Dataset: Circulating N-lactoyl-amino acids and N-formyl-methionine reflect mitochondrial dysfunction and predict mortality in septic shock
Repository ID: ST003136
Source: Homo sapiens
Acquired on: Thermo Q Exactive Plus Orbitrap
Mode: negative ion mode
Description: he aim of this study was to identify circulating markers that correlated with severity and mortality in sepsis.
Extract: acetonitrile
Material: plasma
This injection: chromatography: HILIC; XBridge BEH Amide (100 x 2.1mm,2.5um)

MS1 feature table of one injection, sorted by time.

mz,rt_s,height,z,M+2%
176.093,118,2.9e4,-,-
329.234,118,2.9e4,-,-
143.035,118,2.9e4,-,-
144.067,118,2.8e4,-,-
116.929,119,4.2e5,-,-
179.035,119,3.4e5,1,-
283.076,119,2.5e5,1,-
346.027,119,1.3e5,-,-
145.087,119,1.3e5,-,-
127.076,119,1.1e5,-,-
227.129,119,9.0e4,-,-
155.033,119,7.3e4,-,-
451.307,119,7.1e4,-,-
307.070,119,6.9e4,-,-
182.032,119,6.4e4,-,-
200.129,119,6.2e4,-,-
166.984,119,5.3e4,-,-
136.991,119,5.1e4,-,-
237.034,119,5.1e4,-,-
219.024,119,4.9e4,-,-
117.929,119,4.5e4,-,-
196.995,119,4.2e4,-,-
171.066,119,4.1e4,-,-
197.093,119,3.8e4,-,-
271.083,119,3.8e4,-,-
98.967,119,3.4e4,-,-
250.109,119,3.4e4,-,-
189.041,119,3.0e4,-,-
163.051,119,2.9e4,-,-
139.051,119,2.9e4,-,-
125.036,121,9.9e4,-,-
147.045,121,9.8e4,-,-
392.289,122,2.2e5,1,-
93.035,122,9.6e4,-,-
173.046,122,9.3e4,-,-
412.985,122,7.8e4,-,-
410.987,122,7.5e4,-,-
167.071,122,4.7e4,-,-
207.066,122,3.8e4,-,-
168.999,122,3.5e4,-,-
145.041,122,3.4e4,-,-
293.008,123,1.5e5,-,-
291.010,123,1.4e5,-,-
285.708,123,8.4e4,-,-
287.705,123,7.2e4,-,-
351.020,123,6.7e4,-,-
240.972,123,4.3e4,-,-
283.710,123,3.5e4,-,-
434.291,123,3.2e4,-,-
151.040,124,3.1e5,-,-
329.658,124,1.1e5,-,-
224.763,124,7.9e4,-,-
233.067,124,6.5e4,-,-
353.018,124,5.9e4,-,-
393.969,124,5.7e4,-,-
241.768,124,4.1e4,-,-
447.206,124,4.0e4,-,-
327.660,124,3.7e4,-,-
94.005,124,3.0e4,-,-
162.901,124,2.9e4,-,-
375.605,125,2.1e5,-,-
294.689,125,1.6e5,-,-
331.655,125,1.5e5,-,-
373.607,125,1.4e5,-,-
377.603,125,1.3e5,-,-
169.850,125,9.5e4,-,-
333.653,125,6.8e4,-,-
167.852,125,6.4e4,-,-
345.719,125,5.4e4,-,-
255.966,125,4.6e4,-,-
357.102,125,4.6e4,-,-
160.922,125,4.5e4,-,-
80.941,125,4.3e4,-,-
253.968,125,4.3e4,-,-
164.899,125,3.2e4,-,-
141.056,125,3.2e4,-,-
375.979,125,3.1e4,-,-
124.052,125,3.0e4,-,-
254.970,125,2.9e4,-,-
242.970,125,2.8e4,-,-
296.687,127,1.9e5,-,-
181.842,127,1.2e5,-,-
80.914,127,1.1e5,-,-
391.667,127,7.6e4,-,-
505.981,127,7.5e4,-,-
301.683,127,6.8e4,-,-
427.059,127,6.5e4,-,-
317.099,127,6.2e4,-,-
176.850,127,6.1e4,-,-
305.679,127,5.5e4,-,-
174.907,127,4.2e4,-,-
371.609,127,3.9e4,-,-
379.601,127,3.8e4,-,-
316.960,127,3.7e4,-,-
442.054,127,3.6e4,-,-
318.958,127,3.4e4,-,-
343.086,127,3.3e4,-,-
373.982,127,3.2e4,-,-
600.248,127,3.2e4,-,-
387.671,127,2.8e4,-,-
